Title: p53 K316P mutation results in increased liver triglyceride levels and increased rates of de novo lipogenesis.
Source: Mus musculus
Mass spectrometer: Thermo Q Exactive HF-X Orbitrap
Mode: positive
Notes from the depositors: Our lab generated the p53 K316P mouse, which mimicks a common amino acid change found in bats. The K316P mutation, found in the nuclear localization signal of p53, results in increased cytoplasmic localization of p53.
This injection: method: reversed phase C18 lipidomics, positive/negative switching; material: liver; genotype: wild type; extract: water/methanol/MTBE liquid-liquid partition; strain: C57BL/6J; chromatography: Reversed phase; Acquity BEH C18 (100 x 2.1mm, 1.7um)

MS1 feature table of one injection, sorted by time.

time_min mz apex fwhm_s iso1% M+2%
12.33 673.6194 2.2e6 11 - -
12.35 1485.3041 2.1e7 5 93 -
12.35 600.6086 9.2e6 7 37 -
12.35 654.6135 5.9e6 8 42 -
12.35 1617.3805 5.8e6 7 - -
12.35 821.7103 5.2e6 11 54 -
12.35 735.7360 4.8e6 9 42 -
12.35 1297.2538 4.2e6 8 - -
12.35 1601.2932 3.7e6 5 - -
12.35 1575.2727 3.2e6 5 - -
12.35 1597.2618 3.0e6 5 83 -
12.35 749.7509 2.3e6 11 - -
12.35 842.6583 1.7e6 12 - -
12.37 1652.8792 2.1e7 5 58 -
12.37 1245.0338 1.1e7 7 142 -
12.37 1641.8845 1.1e7 5 125 -
12.37 1657.8568 9.4e6 5 - -
12.37 1250.0109 5.1e6 5 - -
12.37 794.5797 4.8e6 8 46 -
12.37 204.0495 4.2e6 5 - -
12.37 1668.3509 3.5e6 5 - -
12.37 692.6563 3.4e6 11 42 -
12.37 1250.5072 3.3e6 5 - -
12.37 226.1202 3.0e6 5 - -
12.37 915.6268 3.0e6 8 - -
12.37 914.6197 2.7e6 9 - -
12.37 505.4256 1.9e6 12 - -
12.39 661.6125 4.1e6 11 47 -
12.39 655.6440 2.7e6 11 - -
12.39 904.7536 2.2e6 20 - -
12.39 1203.8646 1.6e6 35 - -
12.39 437.3627 1.3e6 26 - -
12.42 613.5712 2.9e7 7 45 12
12.42 819.6256 2.4e7 8 64 16
12.42 835.6023 1.4e7 8 53 -
12.42 1270.2342 1.2e7 5 79 34
12.42 1459.2884 1.1e7 5 93 -
12.42 760.6451 8.7e6 9 57 -
12.42 802.6297 5.1e6 8 54 -
12.42 876.8001 3.7e6 91 - -
12.42 545.5077 3.6e6 5 - -
12.42 734.6288 3.4e6 16 72 -
12.42 218.6761 3.3e6 9 - -
12.42 711.6296 2.7e6 7 - -
12.42 463.3782 1.8e6 15 - -
12.44 660.5702 2.7e7 5 42 14
12.44 282.2793 2.5e7 7 20 -
12.44 1244.2218 2.5e7 5 92 43
12.44 574.5928 2.4e7 7 42 -
12.44 656.5831 1.9e7 12 46 9
12.44 262.2532 1.7e7 5 20 -
12.44 709.7195 1.1e7 5 54 -
12.44 723.7351 8.3e6 5 58 -
12.44 708.6136 8.3e6 13 65 -
12.44 252.2687 7.9e6 7 - -
12.44 340.3577 7.2e6 5 - -
12.44 1442.2408 3.8e6 5 - -
12.44 680.6657 2.5e6 4 - -
12.44 768.6720 2.5e6 16 - -
12.44 306.2795 2.4e6 5 - -
12.44 280.2639 2.1e6 5 - -
12.44 250.2532 1.8e6 5 - -
12.44 867.7046 1.8e6 8 - -
12.44 537.5363 1.5e6 57 - -
12.44 667.6502 1.5e6 5 - -
12.46 682.5991 1.4e7 12 66 23
12.46 551.5043 9.6e6 15 41 -
12.46 383.3160 9.1e6 14 26 -
12.46 409.3317 4.6e6 11 34 -
12.46 684.6500 4.3e6 7 - -
12.46 853.7299 3.6e6 16 67 -
12.46 628.6226 3.0e6 5 - -
12.46 751.5900 2.7e6 5 - -
12.46 1309.1643 2.6e6 5 101 -
12.46 1284.1538 2.2e6 5 - -
12.46 809.5866 2.1e6 11 - -
12.46 565.5685 2.0e6 15 - -
12.46 813.5509 1.2e6 23 - -
12.46 813.6178 1.1e6 7 - -
12.46 280.0969 6.8e5 12 - -
12.48 614.6239 2.1e7 7 47 -
12.48 661.5389 6.3e6 15 40 -
12.48 1456.2886 5.9e6 5 98 -
12.48 746.6320 4.2e6 7 55 -
12.48 1649.3737 4.1e6 5 72 -
12.48 980.2797 2.8e6 8 91 89
12.48 705.5806 2.6e6 5 - -
12.48 909.7144 2.4e6 5 - -
12.48 773.6568 2.3e6 8 - -
12.48 764.5733 1.8e6 23 - -
12.48 368.3892 1.8e6 5 - -
12.48 381.3003 1.7e6 9 - -
12.48 677.5125 1.6e6 9 - -
12.48 804.5554 9.9e5 12 - -
12.48 706.6325 9.3e5 7 - -
12.50 784.6457 3.0e7 7 55 25
12.50 850.6549 2.1e7 7 47 -
12.50 789.6007 1.5e7 7 55 29
12.50 810.6613 6.4e6 7 59 -
12.50 687.5546 6.0e6 11 40 -
12.50 439.3789 4.9e6 7 - -
12.50 832.6787 4.8e6 5 68 -
12.50 828.6470 4.0e6 5 - -
12.50 805.5760 3.9e6 5 - -
12.50 687.6282 3.1e6 5 - -
12.50 858.6920 2.9e6 7 - -
12.50 602.6242 2.9e6 7 - -
12.50 511.3792 2.7e6 7 - -
12.50 767.6199 2.7e6 5 - -
12.50 938.7257 2.5e6 19 72 -
12.50 1202.8661 2.4e6 14 - -
12.50 606.6912 2.0e6 7 - -
12.50 659.5952 1.9e6 7 - -
12.50 793.6277 9.4e5 11 - -
12.50 1168.8513 9.1e5 10 - -
12.50 339.3456 9.1e5 21 - -
12.50 741.6797 9.0e5 18 - -
12.53 650.6452 2.2e7 7 48 11
12.53 1176.8592 1.9e7 5 77 32
12.53 608.6714 1.2e7 5 48 -
12.53 856.7139 5.5e6 5 63 -
12.53 713.5708 3.3e6 14 - -
12.53 739.5866 1.5e6 11 55 -
12.53 841.6324 1.5e6 12 - -
12.53 643.5280 1.4e6 15 - -
12.53 655.5683 1.1e6 23 - -
12.53 697.5753 1.1e6 8 - -
12.53 618.5175 1.0e6 11 - -
12.53 902.7369 7.6e5 5 - -
12.55 672.6263 2.2e7 7 43 -
12.55 840.7023 5.0e6 5 30 -
12.55 1591.4420 4.6e6 5 79 84
12.55 754.6510 4.6e6 7 73 -
12.55 355.2847 2.4e6 23 - -
12.55 283.2636 1.1e6 15 - -
12.55 487.2317 1.0e6 7 - -
12.55 781.5579 1.0e6 7 - -
12.55 533.4572 9.4e5 8 - -
12.55 814.6286 7.6e5 10 - -
12.57 201.1640 3.0e7 7 16 -
12.57 1071.9096 2.1e7 7 82 35
12.57 227.1797 1.9e7 7 16 -
12.57 525.4672 1.4e7 7 37 -
12.57 214.1719 1.0e7 7 - -
12.57 663.4542 8.0e6 11 48 11
12.57 200.1517 7.3e6 7 - -
12.57 239.1797 6.9e6 7 - -
12.57 254.2030 6.5e6 7 22 -
12.57 912.7660 5.8e6 12 57 -
12.57 211.1484 4.6e6 7 - -
12.57 861.7429 4.6e6 10 55 -
12.57 241.1954 4.1e6 7 - -
12.57 793.6865 3.9e6 4 - -
12.57 226.1719 3.1e6 7 - -
12.57 880.7108 3.0e6 7 54 -
12.57 225.1641 2.9e6 7 - -
12.57 547.4494 2.7e6 5 - -
12.57 365.2779 2.4e6 12 - -
12.57 683.5603 2.2e6 5 - -
12.57 524.4586 2.1e6 7 - -
12.57 215.1801 2.0e6 5 - -
12.57 200.1563 1.9e6 5 - -
12.57 616.5020 1.6e6 19 - -
12.57 607.3912 1.5e6 12 - -
12.57 705.5020 1.5e6 16 - -
12.57 652.5385 1.4e6 23 - -
12.57 827.7061 1.2e6 15 - -
12.57 393.3092 1.2e6 7 - -
12.57 894.6675 9.8e5 5 - -
12.57 904.6948 9.8e5 15 - -
12.57 641.5134 9.7e5 16 - -
12.57 327.2532 9.6e5 11 - -
12.57 429.3195 9.5e5 7 - -
12.57 654.5673 8.3e5 10 - -
12.57 226.2168 7.2e5 15 - -
12.60 646.6116 2.7e7 4 43 -
12.60 800.6775 2.2e7 5 - -
12.60 805.6328 9.4e6 7 63 17
12.60 738.6211 4.3e6 7 50 -
12.60 716.6539 3.7e6 7 40 -
12.60 477.3944 3.0e6 19 33 -
12.60 619.5283 2.3e6 10 39 -
12.60 365.1059 2.2e6 41 - -
12.60 696.6136 2.1e6 12 52 -
12.60 877.7278 2.0e6 29 77 -
12.60 884.7115 1.8e6 5 - -
12.60 867.6492 1.7e6 15 57 -
12.60 545.4572 1.3e6 5 - -
12.60 645.5440 1.2e6 19 - -
12.60 537.4883 1.1e6 14 - -
12.60 397.3320 1.1e6 11 - -
12.62 624.6294 1.6e7 7 43 10
12.62 851.6992 1.3e7 12 53 -
12.62 722.6301 1.3e7 8 49 13
12.62 690.6375 1.0e7 7 57 9
12.62 804.6843 9.7e6 7 48 -
12.62 727.5862 8.4e6 7 51 17
12.62 606.6187 7.5e6 5 46 -
12.62 684.6283 7.0e6 5 - -
12.62 748.6458 5.2e6 11 64 16
